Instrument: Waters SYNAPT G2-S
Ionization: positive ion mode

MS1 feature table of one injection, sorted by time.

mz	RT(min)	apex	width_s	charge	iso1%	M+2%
171.149	0.56	1.7e3	29	-	-	-
241.130	0.62	2.8e3	21	-	-	-
142.949	0.71	9.7e2	32	-	-	-
247.093	0.77	2.6e3	12	-	-	-
129.066	0.77	2.1e3	12	-	-	-
157.061	0.77	1.7e3	12	-	-	-
179.046	0.77	9.4e2	20	-	-	-
226.070	0.85	2.9e3	17	-	-	-
176.067	0.85	2.1e3	17	-	-	-
142.939	0.85	1.9e3	17	-	-	-
248.113	0.85	1.6e3	17	-	-	-
255.095	0.85	1.5e3	24	-	-	-
314.085	0.85	1.5e3	29	-	-	-
175.108	0.85	1.1e3	48	-	-	-
205.068	0.85	9.9e2	32	-	-	-
200.128	0.85	8.3e2	37	-	-	-
219.047	0.85	7.1e2	20	-	-	-
241.031	0.85	7.0e2	24	-	-	-
181.072	0.91	3.1e3	12	-	-	-
353.084	0.91	2.1e3	20	-	-	-
168.060	0.91	1.8e3	15	-	-	-
137.060	0.91	1.8e3	15	-	-	-
154.062	0.91	1.7e3	24	-	-	-
313.065	0.91	1.5e3	15	-	-	-
198.038	0.91	1.4e3	15	-	-	-
228.087	0.91	1.2e3	24	-	-	-
186.022	0.91	1.2e3	37	-	-	-
124.076	0.91	1.2e3	20	-	-	-
154.087	0.91	1.0e3	37	-	-	-
261.988	0.91	8.8e2	25	-	-	-
124.051	0.99	2.4e3	15	-	-	-
223.939	0.99	1.1e3	24	-	-	-
124.992	0.99	9.8e2	40	-	-	-
145.967	0.99	6.7e2	25	-	-	-
180.052	1.04	3.1e3	17	-	-	-
215.139	1.04	3.1e3	25	-	-	-
184.097	1.04	2.8e3	17	-	-	-
198.074	1.04	2.7e3	20	-	-	-
248.150	1.04	2.6e3	20	-	-	-
222.074	1.04	2.5e3	17	-	-	-
261.095	1.04	2.5e3	24	-	-	-
150.055	1.04	2.2e3	37	-	-	-
360.031	1.04	2.2e3	20	-	-	-
231.145	1.04	1.9e3	15	-	-	-
379.086	1.04	1.5e3	24	-	-	-
322.038	1.04	1.5e3	20	-	-	-
313.084	1.04	1.3e3	20	-	-	-
218.988	1.04	1.3e3	29	-	-	-
357.105	1.04	1.3e3	15	-	-	-
241.094	1.04	1.2e3	15	-	-	-
173.962	1.04	1.2e3	25	-	-	-
269.161	1.04	1.1e3	20	-	-	-
288.088	1.04	9.8e2	23	-	-	-
366.042	1.04	7.8e2	25	-	-	-
185.103	1.04	7.5e2	17	-	-	-
182.118	1.04	5.7e2	28	-	-	-
218.049	1.10	3.0e3	28	-	-	-
224.067	1.10	3.0e3	20	1	18	-
149.023	1.10	2.8e3	15	-	-	-
143.034	1.10	2.6e3	15	-	-	-
158.082	1.10	2.2e3	15	-	-	-
199.108	1.10	2.2e3	25	-	-	-
274.103	1.10	1.9e3	16	-	-	-
181.098	1.10	1.8e3	28	-	-	-
230.012	1.10	1.5e3	25	-	-	-
274.165	1.10	1.3e3	25	-	-	-
311.123	1.10	1.1e3	15	-	-	-
194.119	1.18	2.6e3	13	-	-	-
229.032	1.18	1.8e3	28	-	-	-
442.107	1.18	1.8e3	13	-	-	-
300.052	1.18	1.7e3	16	-	-	-
243.043	1.18	1.6e3	21	-	-	-
213.124	1.18	1.6e3	28	-	-	-
245.098	1.18	1.6e3	28	-	-	-
267.078	1.18	1.5e3	20	1	31	-
288.121	1.18	1.4e3	20	-	-	-
310.101	1.18	1.2e3	24	-	-	-
167.032	1.18	1.2e3	33	-	-	-
152.057	1.18	1.1e3	20	-	-	-
281.075	1.18	8.2e2	25	-	-	-
366.177	1.18	5.7e2	20	-	-	-
171.089	1.24	3.3e3	28	-	-	-
256.118	1.24	1.8e3	16	-	-	-
123.092	1.24	1.3e3	16	-	-	-
406.096	1.24	1.1e3	25	-	-	-
156.139	1.24	1.1e3	21	-	-	-
164.107	1.24	1.0e3	16	-	-	-
343.043	1.24	7.2e2	43	-	-	-
294.105	1.24	7.1e2	25	-	-	-
211.144	1.24	6.4e2	28	-	-	-
309.003	1.24	6.3e2	23	-	-	-
139.988	1.24	4.7e2	25	-	-	-
345.078	1.24	4.6e2	25	-	-	-
175.048	1.32	2.5e3	16	-	-	-
136.932	1.32	2.5e3	48	-	-	-
143.083	1.32	1.3e3	20	-	-	-
197.079	1.32	1.1e3	16	-	-	-
238.961	1.32	9.9e2	20	-	-	-
230.116	1.32	7.7e2	35	-	-	-
310.130	1.32	6.7e2	20	-	-	-
